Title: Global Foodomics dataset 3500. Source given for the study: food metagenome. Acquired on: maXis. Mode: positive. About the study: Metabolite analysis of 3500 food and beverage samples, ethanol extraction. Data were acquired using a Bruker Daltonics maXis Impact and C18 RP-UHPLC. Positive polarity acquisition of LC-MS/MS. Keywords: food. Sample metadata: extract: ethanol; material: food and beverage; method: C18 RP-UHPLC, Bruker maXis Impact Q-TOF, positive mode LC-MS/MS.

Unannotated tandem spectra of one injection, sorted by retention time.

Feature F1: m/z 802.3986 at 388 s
large: m/z 140.0688, 152.0693, 220.0368, 294.0713, 337.2733, 338.2769, 478.2913, 538.2951, 539.2919, 556.3031, 557.3118, 586.3136, 604.3261
small: m/z 122.0590, 170.0801, 188.0890, 206.1020, 350.1411, 558.3007, 587.3141, 766.3842, 784.3876

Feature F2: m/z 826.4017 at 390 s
large: m/z 140.0733, 152.0698, 188.0909, 350.1462, 361.2748, 362.2788, 562.2946, 580.3036, 581.3074, 582.3102, 610.3119, 628.3284
small: m/z 122.0608, 206.0991, 220.0349, 294.0769, 502.2946, 592.3076, 611.3173, 664.3410, 790.3818, 826.4001

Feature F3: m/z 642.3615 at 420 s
large: m/z 122.0582, 152.0677, 188.0916, 294.0729, 339.2888, 340.2924, 540.3068, 558.3204, 559.3195
small: m/z 134.0584, 140.0682, 170.0827, 189.0901, 206.1040, 220.0388, 341.2963, 570.3132, 588.3309, 606.3402, 624.3494, 624.3807

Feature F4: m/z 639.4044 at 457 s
large: m/z 639.4082

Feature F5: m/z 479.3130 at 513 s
large: m/z 367.2528, 479.3116
small: m/z 337.2109, 366.2505, 368.2548

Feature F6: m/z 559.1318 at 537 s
large: m/z 223.0604, 357.0663, 559.1310
small: m/z 224.0638, 225.0556, 226.0467, 227.0426, 283.0501, 285.0064, 287.0054, 299.0597, 300.0607, 301.0558, 302.0615, 355.0768, 356.0687, 358.0692, 359.0586, 373.0945, 374.0872

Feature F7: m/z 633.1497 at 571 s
large: m/z 357.0656, 633.1513
small: m/z 223.0628, 224.0622, 225.0463, 227.0396, 268.9972, 285.0061, 286.0080, 287.0066, 299.0593, 300.0637, 301.0614, 343.0168, 355.0681, 356.0718, 358.0721, 359.0285, 360.0275, 361.0240, 373.0993, 375.0794

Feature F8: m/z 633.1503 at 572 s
large: m/z 223.0636, 357.0690, 633.1490
small: m/z 224.0652, 225.0491, 226.0571, 285.0097, 286.0104, 287.0115, 299.0585, 300.0616, 301.0595, 302.0622, 355.0707, 356.0714, 358.0685, 359.0232, 360.0296, 361.0229, 372.1036, 431.0888, 631.4867

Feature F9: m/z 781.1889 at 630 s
large: m/z 184.0728, 355.0688, 357.0652, 781.1885
small: m/z 223.0636, 224.0619, 225.0421, 285.0076, 286.0132, 287.0069, 299.0620, 300.0630, 301.0582, 356.0704, 358.0704, 359.0303, 360.0269, 361.0270, 371.0997, 372.1010, 373.0941, 430.0959

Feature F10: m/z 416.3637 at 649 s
large: m/z 150.0674, 151.0748, 152.0786, 191.1051, 416.3652
small: m/z 123.0791, 177.0901, 192.1107, 205.1223

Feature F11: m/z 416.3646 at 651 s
large: m/z 150.0669, 151.0742, 152.0799, 191.1063, 416.3632
small: m/z 122.0724, 123.0798, 137.0573, 177.0896, 205.1214

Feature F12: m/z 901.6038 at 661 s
large: m/z 901.5989
small: m/z 87.0435, 99.0756, 229.1410, 533.3307, 765.5125, 899.6006

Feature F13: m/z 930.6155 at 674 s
large: m/z 930.6178
small: m/z 87.0415, 258.1647, 417.2546, 475.2915, 533.3234, 650.4138, 707.4568, 763.5746, 882.5787, 928.1481, 928.6417

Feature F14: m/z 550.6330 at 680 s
large: m/z 550.6285

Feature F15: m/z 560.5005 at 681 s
large: m/z 560.5023
small: m/z 557.4333

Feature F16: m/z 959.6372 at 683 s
large: m/z 959.6418
small: m/z 200.1229, 226.9497, 533.3318, 649.4236, 707.4493, 765.5081, 881.5807, 939.6365, 957.1868, 957.6711

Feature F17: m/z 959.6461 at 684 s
large: m/z 959.6393
small: m/z 87.0445, 157.1233, 533.3268, 707.4511, 765.4901, 823.5419, 957.1615, 957.6660

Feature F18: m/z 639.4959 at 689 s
large: m/z 639.4951
small: m/z 283.2664

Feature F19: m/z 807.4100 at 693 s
large: m/z 639.4988, 640.5025, 641.5040
small: m/z 639.4131, 805.5972

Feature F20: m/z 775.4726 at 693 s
large: m/z 639.4970, 640.5009, 641.5013
small: m/z 773.6278

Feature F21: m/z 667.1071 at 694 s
large: m/z 667.1060
small: m/z 311.2913, 475.2823, 651.4383, 651.7681

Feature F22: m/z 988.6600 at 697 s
large: m/z 988.6620
small: m/z 87.0431, 157.1203, 475.2936, 533.3363, 591.3710, 639.5056, 707.4588

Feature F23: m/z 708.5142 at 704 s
large: m/z 439.2025, 495.2658, 496.2715, 551.3292, 552.3290, 607.3922, 608.3930, 663.4534, 664.4554
small: m/z 440.2064, 497.2886, 552.2765, 553.3268, 609.3963, 639.5010, 665.4579, 686.4595

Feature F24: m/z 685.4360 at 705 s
large: m/z 685.4363

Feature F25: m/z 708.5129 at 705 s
large: m/z 439.2054, 495.2670, 496.2690, 551.3286, 552.3320, 607.3914, 608.3952, 663.4542, 664.4578
small: m/z 440.2108, 497.2722, 553.3384, 609.3974, 665.4606, 708.5077

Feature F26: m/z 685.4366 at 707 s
large: m/z 685.4363

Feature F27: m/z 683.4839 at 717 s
large: m/z 615.4969, 616.4995
small: m/z 90.9764, 616.4321, 617.5017

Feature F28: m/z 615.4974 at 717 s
large: m/z 615.4980
small: m/z 559.5126

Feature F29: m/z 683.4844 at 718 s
large: m/z 615.4963, 616.4999
small: m/z 90.9764, 617.5052

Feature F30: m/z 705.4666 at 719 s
large: m/z 495.2693, 641.5121, 642.5128, 705.4684
small: m/z 327.2198, 423.7646, 551.3286, 607.3915, 663.4546, 664.4547, 690.4705

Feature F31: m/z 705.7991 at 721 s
large: m/z 641.5117, 642.5152, 705.7992
small: m/z 495.2627, 551.3299, 607.3896, 643.5182, 663.4564

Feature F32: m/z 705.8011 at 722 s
large: m/z 641.5124, 642.5145, 705.7994
small: m/z 417.2484, 423.2640, 475.2863, 495.2666, 496.2778, 533.3280, 551.3300, 607.3901, 643.5140, 663.4482, 664.4603, 690.1251, 690.4640

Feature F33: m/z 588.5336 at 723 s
large: m/z 588.5349
small: m/z 587.5503

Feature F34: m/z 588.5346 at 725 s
large: m/z 587.5501, 588.5336
small: m/z 587.4863, 588.4662

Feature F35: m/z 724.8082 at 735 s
large: m/z 685.4335, 686.4365, 687.4478, 724.8101
small: m/z 706.1331, 710.1442

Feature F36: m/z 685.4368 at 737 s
large: m/z 685.4373
small: m/z 683.4657

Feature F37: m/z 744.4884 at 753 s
large: m/z 617.5157, 744.4943
small: m/z 618.5182, 728.8202, 729.1559, 729.4979, 729.8351, 741.5620

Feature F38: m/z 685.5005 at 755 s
large: m/z 617.5116, 618.5143
small: m/z 90.9768, 327.2251, 618.4360, 619.5180

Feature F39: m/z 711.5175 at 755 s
large: m/z 643.5275, 644.5297, 645.5281
small: m/z 551.3385, 663.4478

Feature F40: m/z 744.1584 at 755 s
large: m/z 617.5105, 744.1625
small: m/z 148.9958, 481.3048, 533.3252, 618.5052

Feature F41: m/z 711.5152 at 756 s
large: m/z 643.5283, 644.5319, 645.5378
small: m/z 90.9764, 327.2274, 607.3915, 643.3942

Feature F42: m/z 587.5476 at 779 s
large: m/z 587.5494
small: m/z 587.4765

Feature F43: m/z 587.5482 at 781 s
large: m/z 587.5497
